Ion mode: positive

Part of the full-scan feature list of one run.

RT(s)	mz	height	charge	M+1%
749	522.362	1.6e2	-	-
768	429.327	6.4e1	-	-
776	337.278	1.9e2	1	25
791	337.279	2.6e2	-	-
794	417.247	1.2e2	1	37
796	337.279	2.7e2	1	29
798	435.259	8.9e1	-	-
802	139.991	6.8e1	-	-
803	141.970	6.4e1	-	-
811	965.540	7.6e1	-	-
812	539.196	1.2e2	-	-
812	466.271	7.9e1	-	-
813	447.261	2.0e2	1	31
813	447.256	2.1e2	-	-
815	311.261	6.9e2	-	-
815	505.257	1.2e2	1	28
815	302.982	7.6e1	-	-
816	483.279	1.4e2	-	-
817	312.267	1.8e2	-	-
817	465.267	2.8e2	-	-
821	965.552	7.8e1	-	-
821	337.281	7.0e1	-	-
824	336.330	7.6e1	-	-
824	965.543	7.6e1	-	-
825	539.199	1.4e2	-	-
825	270.102	7.3e1	-	-
830	139.990	6.8e1	-	-
847	352.330	6.7e1	-	-
848	279.237	2.9e2	-	-
848	335.158	1.7e2	-	-
867	184.990	7.6e1	-	-
875	311.265	7.1e1	-	-
876	505.265	7.6e1	-	-
876	256.268	2.5e2	-	-
876	257.275	6.5e1	-	-
878	270.102	6.7e1	-	-
879	659.298	7.5e1	1	42
880	637.312	6.4e2	1	33
880	447.258	2.5e2	-	-
880	654.337	1.3e2	1	37
880	311.268	8.0e1	-	-
882	448.262	7.0e1	-	-
882	465.268	2.7e2	1	28
884	311.263	8.0e1	-	-
889	311.267	6.8e1	1	24
890	243.892	7.6e1	-	-
891	184.988	7.3e1	-	-
892	282.284	1.7e2	1	30
899	141.984	6.9e1	-	-
900	541.210	9.2e1	1	31
900	337.175	1.1e2	-	-
901	505.267	1.1e2	-	-
902	313.280	1.9e2	-	-
905	308.299	9.4e1	-	-
907	505.260	1.2e2	-	-
908	140.996	8.1e1	-	-
908	111.017	7.7e2	-	-
909	111.522	1.4e2	-	-
909	541.206	9.1e1	-	-
909	243.889	9.6e1	-	-
912	143.964	1.1e2	-	-
914	243.887	8.8e1	-	-
915	112.017	4.0e2	-	-
915	100.509	2.7e2	-	-
915	507.275	1.3e2	-	-
916	139.991	1.7e2	-	-
917	112.519	8.6e1	-	-
917	184.990	1.0e2	-	-
917	113.017	7.9e1	-	-
918	100.013	6.8e1	-	-
919	593.281	3.5e2	1	37
919	243.892	1.0e2	-	-
921	144.987	6.5e1	-	-
922	507.276	1.4e2	-	-
924	334.320	1.1e2	1	29
932	564.554	6.4e1	-	-
936	313.280	9.9e1	-	-
936	592.590	6.7e1	-	-
937	564.550	7.1e1	-	-
938	564.563	6.3e1	1	58
940	338.346	1.8e2	-	-
940	406.337	1.0e2	-	-
941	538.540	6.7e1	-	-
944	552.551	6.8e1	-	-
944	243.893	6.3e1	-	-
947	564.548	7.4e1	-	-
947	395.228	2.1e2	1	24
948	139.992	8.6e1	-	-
948	552.554	7.3e1	1	44
949	554.565	6.4e1	-	-
950	580.591	7.2e1	-	-
951	578.569	7.2e1	-	-
951	622.636	6.4e1	-	-
951	590.564	6.4e1	-	-
952	568.585	6.9e1	-	-
952	580.582	7.4e1	-	-
954	604.590	6.7e1	-	-
954	592.588	6.6e1	-	-
954	608.623	6.3e1	-	-
957	285.303	2.2e2	-	-
957	284.295	7.9e2	-	-
957	594.596	6.7e1	-	-
959	338.349	7.4e1	-	-
959	594.607	6.4e1	-	-
960	228.200	7.9e1	-	-
960	564.555	7.9e1	-	-
961	367.292	7.7e1	-	-
961	311.312	1.2e3	1	19
961	293.290	2.0e2	1	26
961	618.598	6.5e1	-	-
961	538.538	6.4e1	-	-
962	620.616	9.6e1	-	-
962	222.150	6.7e1	-	-
964	594.593	6.8e1	1	59
964	608.613	6.6e1	-	-
965	590.563	6.8e1	-	-
966	578.568	7.0e1	-	-
967	592.584	7.3e1	-	-
968	144.986	7.9e1	-	-
968	566.568	7.4e1	-	-
969	310.314	1.5e2	-	-
970	580.587	8.3e1	-	-
970	320.308	9.5e1	-	-
970	606.598	7.7e1	-	-
970	580.579	6.6e1	-	-
971	336.324	1.3e3	-	-
971	337.332	4.6e2	-	-
971	338.348	1.2e2	-	-
971	268.234	7.2e1	-	-
971	578.568	6.6e1	-	-
972	604.584	7.2e1	-	-
973	594.594	7.4e1	-	-
974	608.608	6.5e1	1	50
976	592.587	6.5e1	-	-
980	580.586	7.3e1	-	-
980	578.565	6.8e1	-	-
980	144.986	9.3e1	-	-
981	552.558	6.7e1	-	-
983	606.603	6.9e1	1	56
984	592.581	6.4e1	-	-
987	634.625	6.4e1	-	-
990	101.072	1.6e2	-	-
990	610.187	7.5e1	-	-
991	324.330	1.9e2	-	-
997	608.610	6.4e1	-	-
999	279.163	6.7e1	-	-
1000	413.270	7.7e2	1	33
1000	391.288	5.9e2	1	28
1000	149.027	1.6e2	-	-
1000	803.545	1.2e2	-	-
1000	436.352	7.0e1	-	-
1001	393.303	2.5e2	-	-
1009	536.171	1.0e2	-	-
1019	339.283	1.0e3	-	-
1019	339.135	8.1e2	-	-
1019	340.169	2.6e2	2	32
1019	322.325	2.0e2	-	-
1019	339.517	2.0e2	-	-
1019	374.308	1.1e2	1	27
1020	675.678	4.3e3	1	47
1020	340.381	1.0e3	-	-
1020	340.032	8.3e2	-	-
1020	321.317	6.4e2	1	25
1020	406.330	5.5e2	1	25
1020	340.784	5.3e2	-	-
1020	339.655	4.7e2	-	-
1020	339.795	2.3e2	-	-
1020	339.010	1.9e2	-	-
1020	341.539	8.8e1	-	-
1020	697.659	8.2e1	-	-
1020	341.672	8.0e1	-	-
1020	376.323	7.2e1	-	-
1020	392.319	6.8e1	-	-
1020	339.890	4.7e2	-	-
1020	266.176	2.5e2	1	21
1020	284.189	1.1e2	-	-
1020	303.311	8.0e1	-	-
1020	649.661	7.5e1	-	-
1021	312.330	3.4e2	1	26
1021	228.199	2.8e2	-	-
1021	338.074	7.3e1	-	-
1021	226.186	7.2e1	-	-
1021	251.188	6.6e1	-	-
1022	250.181	3.3e2	1	16
1024	650.659	6.8e1	-	-
1025	634.628	6.5e1	-	-
1026	606.597	7.7e1	-	-
1026	618.592	7.0e1	1	54
1027	576.543	6.3e1	-	-
1028	764.544	1.3e2	1	53
1028	750.531	2.3e2	1	55
1028	708.519	1.5e2	1	50
1028	764.534	1.4e2	-	-
1028	608.613	8.2e1	-	-
1028	694.502	7.7e1	1	61
1028	566.564	7.2e1	-	-
1029	685.441	1.1e2	1	42
1029	663.464	9.0e1	-	-
1029	763.514	8.8e1	-	-
1029	660.636	6.4e1	-	-
